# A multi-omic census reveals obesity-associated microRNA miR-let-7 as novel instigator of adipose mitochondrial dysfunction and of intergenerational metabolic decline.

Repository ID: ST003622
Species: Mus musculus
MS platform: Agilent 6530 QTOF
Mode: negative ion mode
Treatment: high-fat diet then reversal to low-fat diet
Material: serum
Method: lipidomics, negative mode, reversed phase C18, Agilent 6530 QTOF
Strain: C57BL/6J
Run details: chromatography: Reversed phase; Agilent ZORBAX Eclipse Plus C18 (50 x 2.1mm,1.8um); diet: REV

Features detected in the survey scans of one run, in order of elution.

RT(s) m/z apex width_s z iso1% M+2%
193 727.494 2.0e3 5 1 51 -
193 1193.960 1.6e3 4 1 74 -
193 1351.946 1.5e3 4 1 98 -
193 1217.731 1.4e3 5 1 71 -
193 775.498 1.4e3 7 - - -
193 721.462 1.3e3 6 1 59 -
193 883.705 1.1e3 3 1 79 -
193 448.239 2.8e3 6 - - -
193 601.458 2.6e3 3 - - -
193 421.219 2.5e3 4 - - -
193 670.486 1.9e3 4 - - -
193 422.135 1.8e3 8 - - -
193 597.395 1.5e3 5 - - -
193 401.138 1.4e3 18 - - -
193 585.220 1.4e3 7 - - -
193 1275.961 1.4e3 4 1 77 -
193 340.131 1.2e3 7 - - -
193 752.492 1.2e3 6 - - -
193 847.477 1.1e3 5 - - -
194 691.476 2.2e3 4 1 40 -
194 581.233 2.2e3 7 - - -
194 225.008 2.0e3 7 - - -
194 989.484 2.0e3 7 1 61 -
194 340.125 1.4e3 14 - - -
194 779.504 1.1e3 5 - - -
194 663.231 1.1e3 7 - - -
194 59.080 3.4e3 5 - - -
194 609.483 2.8e3 5 1 42 -
194 505.272 2.5e3 7 - - -
194 611.272 1.2e3 6 - - -
195 557.269 1.7e3 6 - - -
195 995.502 1.5e3 7 - - -
195 461.359 1.4e3 4 - - -
195 341.269 1.2e3 11 - - -
195 598.387 1.2e3 5 - - -
195 773.487 1.1e3 3 - - -
195 277.189 1.9e3 38 - - -
195 1071.484 1.2e3 8 - - -
195 619.418 1.1e3 8 - - -
196 647.419 2.2e3 4 1 43 -
196 767.250 2.1e3 10 1 37 -
196 773.267 1.5e3 10 - - -
196 597.385 1.8e3 6 - - -
196 422.143 1.8e3 14 - - -
196 849.254 1.4e3 7 - - -
196 692.270 1.3e3 9 - - -
197 223.146 1.4e3 3 - - -
197 195.086 1.1e3 3 - - -
198 358.999 1.7e3 6 - - -
198 171.103 1.3e3 3 - - -
198 715.466 1.1e3 6 - - -
198 381.235 1.1e3 14 - - -
199 634.473 2.9e3 8 1 45 -
199 437.273 2.4e3 5 1 37 -
199 805.988 1.4e3 22 - - -
199 160.978 1.3e3 62 - - -
199 155.006 1.7e3 9 - - -
199 225.016 1.1e3 6 - - -
200 544.387 2.3e3 5 1 48 -
200 233.032 1.9e3 52 - - -
200 632.456 1.5e3 8 1 48 -
200 536.389 1.5e3 7 - - -
200 171.101 1.4e3 6 - - -
200 499.183 2.6e3 2 - - -
200 731.474 1.5e3 7 1 50 -
200 219.008 1.3e3 14 - - -
200 747.465 1.2e3 4 - - -
200 195.083 1.1e3 3 - - -
201 353.209 2.0e3 7 - - -
201 790.564 1.3e3 5 - - -
201 495.272 2.5e3 4 - - -
201 805.983 1.3e3 3 - - -
202 607.430 2.4e3 5 1 55 -
202 433.256 1.1e3 8 - - -
202 642.437 2.0e3 6 1 51 -
203 351.254 2.7e3 11 - - -
203 672.452 1.9e3 8 1 47 -
203 130.947 1.7e3 21 - - -
203 321.003 1.3e3 60 - - -
204 747.471 1.3e3 11 1 57 -
204 539.002 1.2e3 10 - - -
204 181.074 1.4e3 15 - - -
204 255.362 1.3e3 4 - - -
204 158.940 1.1e3 10 - - -
205 671.452 2.0e3 7 - - -
205 358.998 1.2e3 4 - - -
205 475.218 1.1e3 6 - - -
205 592.447 2.2e3 10 1 32 -
206 638.441 3.2e3 7 - - -
206 686.466 3.1e3 8 - - -
206 113.074 2.6e3 15 - - -
206 157.087 1.2e3 4 - - -
206 225.009 1.8e3 15 - - -
207 203.033 1.2e3 22 - - -
207 217.126 1.8e3 3 - - -
207 305.235 1.7e3 4 - - -
207 471.274 1.6e3 7 1 47 -
207 1002.525 1.4e3 7 1 57 33
207 639.443 1.3e3 8 1 43 -
208 423.149 1.7e3 23 - - -
